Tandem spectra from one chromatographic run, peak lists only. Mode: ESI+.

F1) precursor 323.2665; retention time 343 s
62.9825	18
69.0706	4
83.0221	100
83.0863	4
92.0211	9
240.2681	34
263.2344	18
282.2791	24
283.2755	8
323.2665	54

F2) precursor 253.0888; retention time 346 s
59.0611	100
95.0859	1
108.9267	8
116.9680	38
132.9630	3
150.9560	2
168.9836	5
195.0357	46

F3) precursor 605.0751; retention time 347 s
86.0969	3
116.9681	4
184.0732	9
195.0362	4
217.0176	100
218.0215	3
237.0834	3
368.4244	36
369.4276	10
411.0464	6

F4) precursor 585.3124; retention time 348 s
59.0610	1
73.0288	2
104.1070	2
116.9680	82
134.9789	2
152.9890	3
195.0358	100
196.0396	2
217.0177	3
299.1377	11

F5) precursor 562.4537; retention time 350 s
57.0707	2
116.9682	4
120.0809	14
180.1016	6
195.0361	6
200.2375	4
368.4247	100
369.4278	11

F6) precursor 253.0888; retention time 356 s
59.0611	100
92.0199	2
108.9267	44
116.9681	54
126.9371	7
132.9631	12
150.9558	3
168.9836	32
193.0018	2
195.0359	49

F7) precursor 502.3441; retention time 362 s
57.0707	3
177.0904	3
289.0984	18
345.1608	43
346.1637	3
401.2233	100
402.2269	8
457.2859	66
458.2891	7
502.3428	8

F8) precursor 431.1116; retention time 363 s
86.0969	3
92.0214	8
116.9681	100
123.8775	2
134.9784	9
152.9890	2
195.0359	89
237.0826	65
238.0867	2
423.4763	2

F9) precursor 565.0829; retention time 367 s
89.0602	7
116.9681	63
118.9838	4
184.8559	4
195.0359	100
196.0392	4
268.9492	7
310.9969	6
329.0071	9
371.0538	63

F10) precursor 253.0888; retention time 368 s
59.0611	100
108.9268	34
116.9681	52
126.9372	5
132.9630	9
150.9557	5
168.9837	24
193.0027	2
195.0359	51
211.0309	3

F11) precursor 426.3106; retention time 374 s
57.0706	3
58.0658	4
59.0611	3
69.0707	3
81.0703	3
92.0218	3
376.3156	4
390.3338	100
391.3358	12
426.3101	47

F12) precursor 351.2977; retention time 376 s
83.0221	100
171.1197	2
191.0975	2
212.0876	2
268.2997	8
281.1312	4
291.2652	20
311.3043	3
324.1504	22
351.2976	77

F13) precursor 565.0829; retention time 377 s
89.0602	7
116.9681	65
118.9838	5
184.8556	5
195.0359	100
268.9498	7
310.9951	5
329.0067	9
371.0538	64
372.0571	3

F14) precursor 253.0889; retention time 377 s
59.0611	100
108.9267	41
116.9681	51
126.9371	9
132.9627	15
150.9553	7
168.9838	27
193.0024	2
195.0359	43
211.0306	2

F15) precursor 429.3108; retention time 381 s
59.0611	2
165.0908	7
372.3840	1
376.3180	9
377.3210	3
390.3338	100
391.3370	48
392.3403	14
393.3435	2
429.3110	22

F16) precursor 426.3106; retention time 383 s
376.3176	8
390.3338	100
391.3367	12
426.3105	40

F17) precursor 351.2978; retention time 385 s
83.0221	100
83.0608	6
123.0241	7
191.0977	8
212.0864	7
268.2990	28
281.1313	11
291.2650	15
324.1501	48
351.2972	61

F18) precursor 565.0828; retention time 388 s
89.0601	6
116.9681	52
118.9837	3
159.0146	3
195.0358	100
268.9493	6
310.9965	6
329.0064	9
371.0537	65
372.0562	3

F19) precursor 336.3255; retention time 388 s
67.0547	26
69.0705	52
81.0704	55
83.0861	47
95.0860	37
97.1015	32
109.1014	30
123.1167	22
319.2997	40
336.3222	100

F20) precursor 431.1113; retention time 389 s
59.0610	4
90.9767	2
92.0185	3
92.0238	4
116.9681	100
134.9785	13
152.9888	4
174.1486	3
195.0359	84
237.0826	60

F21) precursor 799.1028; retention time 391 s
60.0812	1
69.9090	1
86.0968	4
123.9886	1
124.9999	1
184.0732	20
217.0175	100
396.3098	1
398.0055	1
411.0461	36

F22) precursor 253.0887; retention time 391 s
59.0612	100
108.9268	44
116.9681	53
126.9370	2
132.9626	13
150.9556	2
168.9837	27
193.0021	4
195.0359	45
211.0308	2

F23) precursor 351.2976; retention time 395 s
83.0221	100
138.0713	4
162.0708	4
171.1196	5
268.2995	18
281.1321	7
291.2655	21
311.3044	5
324.1505	26
351.2972	69

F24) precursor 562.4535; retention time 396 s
92.0234	2
116.9681	100
134.9786	9
152.9889	5
195.0359	94
237.0825	86
238.0861	3
326.3776	30
327.3807	4
368.4236	8

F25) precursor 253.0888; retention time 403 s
59.0612	100
92.0221	4
108.9268	40
116.9681	60
126.9371	6
132.9630	13
150.9553	5
150.9739	2
168.9837	23
195.0359	47

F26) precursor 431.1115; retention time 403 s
58.0658	4
59.0611	11
92.0194	4
105.0337	10
116.9680	100
134.9789	5
148.0751	17
166.0860	10
195.0360	79
237.0823	60

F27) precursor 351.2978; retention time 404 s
83.0221	100
109.0450	3
123.0240	5
133.1040	4
268.2993	14
291.2656	19
310.3095	4
311.3052	3
324.1506	21
351.2976	64

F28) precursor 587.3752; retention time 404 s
59.0611	4
92.0208	2
116.9681	30
117.9717	2
195.0360	34
196.0395	11
217.0177	100
218.0208	4
393.0363	14
393.3445	23

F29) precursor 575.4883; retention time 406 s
57.0708	6
95.0858	7
116.9680	21
195.0358	25
209.1283	13
218.1286	7
292.2014	37
382.4410	8
530.4307	100
531.4363	18

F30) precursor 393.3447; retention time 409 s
71.0862	4
83.0221	15
149.0231	24
150.0264	14
151.0280	2
217.0175	12
351.2976	9
352.3027	3
376.2589	3
393.3446	100

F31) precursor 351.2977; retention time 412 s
62.9823	1
83.0221	100
268.2995	7
291.2655	19
311.3036	2
324.1507	6
351.2977	70

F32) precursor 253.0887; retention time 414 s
59.0611	100
95.0860	1
108.9267	24
116.9681	47
126.9370	3
132.9624	6
150.9555	4
168.9840	16
193.0027	3
195.0359	44

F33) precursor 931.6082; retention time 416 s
223.0513	31
268.2991	53
279.1139	12
311.3051	11
433.1534	9
453.1217	10
509.1844	18
565.2470	8
621.3094	100
622.3121	13

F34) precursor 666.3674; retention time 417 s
57.0706	14
147.1165	12
223.0514	25
279.1140	14
433.1535	13
453.1234	10
509.1845	22
621.3096	100
622.3130	15
666.3666	23

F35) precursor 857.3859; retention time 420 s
92.0215	2
104.0708	2
116.9680	100
134.9784	12
152.9889	5
184.0732	5
195.0358	95
236.1675	3
237.0824	85
238.0867	3

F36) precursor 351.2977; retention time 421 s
83.0221	100
92.0196	3
92.0246	1
268.2989	8
291.2653	19
311.3040	1
324.1507	7
351.2977	64

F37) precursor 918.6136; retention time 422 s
147.1166	10
223.0512	17
254.2827	9
298.3107	100
298.3462	21
299.3133	9
433.1540	10
509.1835	11
621.3096	92
622.3135	15

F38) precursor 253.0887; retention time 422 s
59.0611	100
92.0186	1
92.0242	1
108.9267	13
116.9681	39
126.9370	3
132.9628	4
168.9841	10
193.0025	1
195.0360	37

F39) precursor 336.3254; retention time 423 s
57.0706	28
67.0549	51
69.0705	71
81.0704	85
83.0860	65
95.0859	100
97.1017	47
109.1014	51
301.2883	30
319.2992	99

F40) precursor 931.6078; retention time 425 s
147.1165	9
223.0513	31
268.2992	52
279.1138	13
311.3050	11
433.1534	9
453.1220	10
509.1848	18
621.3093	100
622.3126	13

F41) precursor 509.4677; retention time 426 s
58.0659	100
84.0813	5
89.0601	5
92.0217	7
112.1123	2
140.1432	61
185.1644	9
396.3460	10
436.3754	2
509.4674	96

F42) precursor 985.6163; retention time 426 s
365.3135	12
643.2912	100
644.2947	14

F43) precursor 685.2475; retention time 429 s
83.0495	5
165.0313	6
317.0354	17
333.0662	13
351.0785	10
399.0794	3
643.2902	17
644.2929	10
645.3078	63
685.2462	100

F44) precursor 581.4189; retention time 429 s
57.0707	8
159.0314	4
242.1047	13
243.0888	10
252.0889	4
326.1623	34
327.1662	2
546.3835	3
564.3920	100
565.3953	13

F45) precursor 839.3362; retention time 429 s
86.0969	1
165.0312	8
184.0733	9
217.0175	42
293.1266	2
353.1867	4
469.3254	1
594.3281	1
645.3071	100
646.3109	13

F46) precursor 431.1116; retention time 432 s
56.0502	22
59.0611	13
60.0815	18
104.0532	49
116.9681	100
133.0316	25
150.0582	65
195.0357	71
237.0826	56
268.3013	12

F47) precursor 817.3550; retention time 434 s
79.9237	2
86.0971	3
106.9362	2
116.9681	62
148.0193	2
179.9136	2
184.0731	18
194.0343	3
195.0358	100
196.0363	3

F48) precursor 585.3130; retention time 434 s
58.0657	3
89.0604	1
116.9681	71
134.9784	1
152.9890	2
195.0359	100
196.0397	3
328.1623	2
567.3916	15
568.3937	5

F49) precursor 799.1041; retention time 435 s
184.0729	11
195.0361	2
217.0176	100
218.0203	1
260.8528	1
411.0458	26
412.0479	1
729.1342	1

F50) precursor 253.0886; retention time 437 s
59.0612	100
108.9268	46
116.9681	52
126.9371	9
132.9626	13
150.9556	6
168.9836	27
193.0027	2
195.0361	48
211.0311	4

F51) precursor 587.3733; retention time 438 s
104.1070	3
116.9681	15
117.9716	2
195.0361	14
196.0395	4
217.0177	100
218.0216	2
393.0354	19
393.3446	20
527.3398	1

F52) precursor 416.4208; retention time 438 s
69.0706	4
71.0861	3
83.0862	4
92.0221	5
97.1016	4
119.0855	15
120.0891	3
268.2993	100
269.3024	10
311.3052	43

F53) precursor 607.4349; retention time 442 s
57.0707	13
217.0172	22
242.1047	30
243.0891	17
252.0895	9
326.1626	100
413.2675	12
506.3527	10
590.4081	93
591.4169	13

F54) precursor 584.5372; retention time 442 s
58.0659	34
116.9681	65
140.1432	26
195.0359	98
348.2863	6
359.2931	6
445.4001	8
471.4180	6
472.4111	11
584.5366	100

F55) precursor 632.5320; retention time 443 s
57.0705	3
116.9679	12
134.9786	1
195.0357	13
200.2367	3
228.2684	2
237.0821	9
396.4554	100
397.4583	12
438.3525	1

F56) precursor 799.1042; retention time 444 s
59.0498	3
86.0968	2
124.9999	2
149.9349	1
184.0731	19
217.0176	100
218.0209	2
222.8629	1
411.0471	26
412.0505	1

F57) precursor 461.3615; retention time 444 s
57.0706	17
71.0862	8
81.0704	24
85.1015	10
92.0232	9
93.0701	9
95.0860	22
119.0859	23
411.3264	10
461.3603	100

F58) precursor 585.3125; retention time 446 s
58.0658	7
59.0610	2
73.0289	3
111.0920	4
116.9681	77
134.9781	3
140.1431	5
195.0359	100
196.0395	2
472.4126	2

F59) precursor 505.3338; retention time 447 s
57.0707	2
59.0612	17
60.0815	4
81.0703	3
92.0228	8
95.0859	3
116.9680	65
195.0359	100
223.1807	3
268.1406	3

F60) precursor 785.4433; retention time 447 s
116.9681	70
184.0733	20
195.0359	100
249.0671	12
305.1286	17
306.1334	13
361.1921	24
362.1954	21
473.3190	12
474.3212	15

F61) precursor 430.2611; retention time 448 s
59.0612	40
92.0199	7
116.9681	46
195.0359	43
237.0826	37
268.2985	9
358.3073	100
359.3116	12
394.2848	9
430.2607	38

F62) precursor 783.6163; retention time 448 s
184.0730	8
195.0359	7
249.0668	34
305.1297	51
361.1920	100
362.1946	8
413.2644	7
417.2544	39
473.3172	68
474.3225	8

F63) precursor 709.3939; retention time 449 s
92.0222	8
116.9681	94
134.9785	8
152.9886	2
195.0359	97
196.0385	2
237.0826	100
238.0869	3
495.2667	2
657.7915	2

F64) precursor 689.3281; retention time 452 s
55.0338	4
92.0205	3
98.0969	3
156.1381	3
198.1853	1
217.0176	44
217.0385	1
495.2994	100
496.3023	11
689.3228	1

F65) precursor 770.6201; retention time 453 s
57.0707	5
92.0230	7
249.0668	32
305.1296	52
361.1920	100
362.1953	9
417.2545	38
418.2599	4
473.3170	71
474.3192	9

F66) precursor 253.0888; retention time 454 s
59.0611	100
92.0198	5
108.9267	53
116.9681	55
126.9373	7
132.9630	17
150.9551	7
168.9838	41
195.0360	43
211.0303	6

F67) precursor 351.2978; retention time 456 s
83.0220	100
109.0451	16
123.0243	19
212.0874	17
268.2993	84
281.1322	20
291.2654	15
311.3065	16
324.1501	95
351.2968	62

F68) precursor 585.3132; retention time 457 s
73.0291	4
89.0602	2
111.0917	12
112.0952	2
112.1125	1
113.1073	1
116.9681	78
134.9786	2
195.0359	100
196.0391	2

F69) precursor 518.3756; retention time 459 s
57.0707	5
249.0669	28
305.1297	48
361.1920	100
362.1949	7
417.2543	37
418.2592	4
473.3173	73
474.3204	7
518.3770	8

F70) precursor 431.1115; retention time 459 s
59.0611	14
69.0703	3
85.0652	3
116.9681	100
134.9784	4
152.9886	4
195.0358	87
237.0827	77
268.2984	8
311.3049	4

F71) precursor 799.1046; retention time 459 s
86.0967	4
125.0001	1
184.0728	20
217.0177	100
218.0223	1
255.9677	1
295.2280	1
410.1396	1
411.0455	26
750.6375	1

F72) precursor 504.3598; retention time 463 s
57.0706	18
59.0612	45
116.9681	60
195.0357	94
235.0508	57
291.1142	64
347.1762	100
403.2377	26
459.3012	35
504.3597	94

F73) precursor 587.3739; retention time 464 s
92.0232	1
116.9681	17
117.9715	2
195.0360	23
196.0389	9
217.0177	100
218.0215	2
355.4327	1
393.0363	14
393.3447	20

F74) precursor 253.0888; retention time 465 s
59.0612	100
108.9268	38
116.9681	52
126.9370	7
132.9628	11
150.9558	4
168.9837	28
193.0024	2
195.0361	45
211.0316	4

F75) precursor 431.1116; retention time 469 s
59.0612	22
60.0816	4
92.0204	7
116.9681	100
134.9787	5
195.0360	91
226.9515	4
237.0603	4
237.0827	85
268.2992	14

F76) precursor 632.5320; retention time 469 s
57.0706	2
87.0743	1
116.9681	13
117.9116	1
144.1748	2
195.0360	12
237.0830	13
396.4561	100
397.4579	13

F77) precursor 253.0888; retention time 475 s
59.0612	100
108.9268	43
116.9681	56
126.9371	7
132.9629	10
150.9557	4
168.9839	29
193.0028	4
195.0361	36
211.0310	2

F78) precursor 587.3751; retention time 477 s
92.0213	3
116.9679	15
117.9715	2
195.0356	18
196.0396	6
217.0174	100
393.0358	16
393.3431	19
394.0388	2
394.3481	2

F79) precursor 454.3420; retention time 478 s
57.0707	2
59.0610	6
92.0233	7
301.1409	10
404.3486	4
413.2658	100
414.2673	10
418.3648	65
419.3706	6
454.3428	32

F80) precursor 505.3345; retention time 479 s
57.0708	3
59.0612	63
60.0814	14
69.0705	3
71.0861	3
81.0703	3
92.0222	9
95.0859	4
116.9680	67
195.0359	100

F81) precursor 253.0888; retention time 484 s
59.0612	100
108.9268	49
116.9682	53
126.9371	6
132.9629	11
150.9557	5
150.9732	2
168.9838	32
193.0025	3
195.0360	50

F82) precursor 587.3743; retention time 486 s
92.0224	2
116.9682	11
195.0356	14
196.0387	2
217.0177	100
227.0007	1
348.4241	1
393.0345	15
393.3448	22
570.1948	1

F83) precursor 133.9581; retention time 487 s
72.0813	13
74.0606	3
88.0220	12
88.9372	3
90.9165	13
92.0229	9
92.9320	100
105.0701	5
114.9524	3
116.9680	15

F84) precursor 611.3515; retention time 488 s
59.0611	4
81.0704	2
83.0861	3
92.0226	11
100.1124	2
116.9682	60
195.0359	100
196.0389	2
313.2743	2
437.8381	2

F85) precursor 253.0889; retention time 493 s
59.0612	100
108.9267	47
116.9682	48
126.9371	9
132.9629	12
134.9787	3
168.9838	25
193.0025	5
195.0361	43
211.0302	2

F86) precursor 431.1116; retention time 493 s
57.0707	8
59.0613	13
92.0219	11
116.9681	100
134.0964	12
134.9787	9
177.1022	9
195.0360	96
237.0827	74
268.2983	9

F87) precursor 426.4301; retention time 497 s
55.0550	3
57.0706	6
58.0660	3
71.0863	4
92.0215	17
95.0862	3
101.0596	3
338.3775	100
339.3816	5
426.4288	88

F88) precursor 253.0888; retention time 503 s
59.0612	100
92.0230	2
108.9267	41
116.9681	51
126.9372	8
132.9628	11
150.9557	2
150.9726	2
168.9838	31
195.0358	51

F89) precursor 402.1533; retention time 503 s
70.0532	21
83.0608	12
105.0704	5
118.0655	5
173.0209	10
188.0672	5
229.0946	6
241.0936	21
374.1469	100
402.1548	19

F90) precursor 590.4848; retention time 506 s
116.9681	98
134.9785	10
152.9888	4
195.0359	95
196.0390	2
237.0826	100
237.1072	2
238.0862	5
354.4086	30
355.4113	4

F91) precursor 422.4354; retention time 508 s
56.0501	2
69.0703	2
70.0658	18
85.0651	2
92.0206	2
112.0755	2
114.0915	7
128.1066	2
404.4239	4
422.4319	100

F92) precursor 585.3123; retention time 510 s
73.0289	7
89.0604	2
92.0207	12
100.9675	1
116.9681	67
134.9791	2
140.1442	2
154.1140	2
195.0359	100
222.9211	2

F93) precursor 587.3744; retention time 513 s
92.0190	2
92.0239	2
116.9680	4
195.0358	5
196.0397	1
217.0176	100
218.0214	2
354.4070	1
393.0349	11
393.3447	21

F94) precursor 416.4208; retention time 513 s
69.0705	4
80.9487	3
83.0861	4
119.0856	10
120.0881	4
268.2993	100
269.3034	5
311.3055	50
312.3075	2
339.3425	3

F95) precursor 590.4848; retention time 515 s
116.9681	76
134.9784	9
152.9890	4
195.0359	91
196.0394	1
237.0825	100
238.0865	4
354.4086	30
355.4128	4

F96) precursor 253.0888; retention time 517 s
59.0611	100
108.9268	41
116.9681	52
126.9371	9
132.9630	14
150.9555	4
168.9837	32
193.0028	6
195.0358	42
211.0307	4

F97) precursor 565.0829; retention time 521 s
89.0601	8
116.9681	57
118.9835	4
133.0860	5
195.0359	100
268.9489	7
310.9961	6
329.0069	7
371.0537	63
372.0562	4

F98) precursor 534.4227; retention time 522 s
71.0862	1
81.0701	1
88.0761	1
95.0858	1
116.9681	60
134.9785	3
195.0359	100
196.0392	3
340.3936	12
341.3936	2

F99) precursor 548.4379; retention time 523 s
100.1125	3
101.1157	1
116.9681	6
195.0360	12
354.4088	100
355.4117	12

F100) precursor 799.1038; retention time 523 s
86.0968	3
124.9997	2
184.0732	13
217.0177	100
218.0219	3
411.0463	25
412.0479	1

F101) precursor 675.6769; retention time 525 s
60.0815	3
83.0861	2
86.0969	18
87.1002	3
104.1071	2
124.9999	10
184.0732	100
185.0768	21
186.0779	6
338.3413	7

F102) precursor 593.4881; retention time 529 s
59.0611	100
60.0815	3
67.0548	3
81.0704	6
116.9680	17
184.0722	2
189.1122	3
195.0359	26
400.3417	7
575.4623	3

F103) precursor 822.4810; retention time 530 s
86.0969	28
92.0233	2
124.9995	6
146.9816	9
184.0730	71
639.4941	21
640.5013	2
763.4844	5
804.5435	3
822.4719	100

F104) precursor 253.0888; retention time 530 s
59.0611	100
92.0222	2
108.9268	18
116.9681	43
126.9370	3
132.9628	6
168.9836	14
193.0016	2
195.0359	45
196.0393	1

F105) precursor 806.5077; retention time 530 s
86.0968	7
152.0063	60
184.0731	25
203.1428	10
219.1737	100
220.1770	9
241.1559	24
370.1729	46
588.3381	12
806.5032	75

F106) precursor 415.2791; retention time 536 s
59.0611	2
89.0600	1
90.9766	1
92.0230	4
102.0552	2
119.0856	22
329.2435	1
343.2575	37
344.2612	2
415.2787	100

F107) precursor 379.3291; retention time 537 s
57.0706	1
83.0221	100
83.0860	3
92.0190	2
92.0250	2
110.0602	58
296.3315	5
319.2965	19
348.3256	38
379.3289	66

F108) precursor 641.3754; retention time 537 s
59.0610	1
116.9681	68
134.9783	2
152.9887	2
195.0359	100
196.0396	3
361.2316	19

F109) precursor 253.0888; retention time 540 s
59.0611	100
81.0702	2
92.0215	6
108.9267	37
116.9681	49
126.9372	4
132.9630	12
150.9555	3
168.9838	25
195.0360	44

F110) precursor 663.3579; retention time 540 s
195.0370	3
217.0179	100
327.0772	19
383.1403	17
439.2031	17
469.3282	64
470.3320	3
495.2652	41
551.3264	13
607.3890	13

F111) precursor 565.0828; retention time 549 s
89.0602	6
116.9681	54
133.0862	2
134.9786	3
159.0140	3
195.0358	100
268.9492	6
310.9961	5
329.0064	8
371.0537	43

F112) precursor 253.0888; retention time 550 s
59.0611	100
92.0216	6
108.9267	48
116.9680	52
126.9370	8
132.9628	15
150.9552	6
168.9837	33
193.0023	5
195.0358	49

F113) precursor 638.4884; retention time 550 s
57.0707	3
120.0808	100
121.0842	3
180.1016	58
326.1623	6
327.1667	3
414.3357	6
592.4237	16
593.4272	13
594.4270	4

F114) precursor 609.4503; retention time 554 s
57.0706	11
89.0601	8
92.0228	5
133.0860	5
159.0318	5
242.1051	14
243.0890	12
326.1622	29
592.4235	100
593.4262	15

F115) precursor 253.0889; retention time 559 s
59.0611	100
108.9267	49
116.9681	53
126.9373	6
132.9630	12
150.9556	5
168.9836	32
193.0024	5
195.0359	46
211.0305	5

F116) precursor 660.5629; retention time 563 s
57.0707	2
92.0232	2
116.9680	13
134.9786	1
184.0733	2
195.0358	14
200.2375	2
237.0823	10
424.4872	100
425.4899	13

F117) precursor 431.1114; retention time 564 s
85.0653	15
90.9768	4
92.0197	8
92.0249	3
116.9681	100
134.9782	12
195.0360	90
228.2894	3
237.0827	78
299.3693	3

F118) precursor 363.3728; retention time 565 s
90.9773	3
92.0230	11
103.0347	2
126.1555	2
324.0719	3
336.1704	12
363.3734	100

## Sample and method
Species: Homo sapiens
Instrument: Q-Exactive MS
Study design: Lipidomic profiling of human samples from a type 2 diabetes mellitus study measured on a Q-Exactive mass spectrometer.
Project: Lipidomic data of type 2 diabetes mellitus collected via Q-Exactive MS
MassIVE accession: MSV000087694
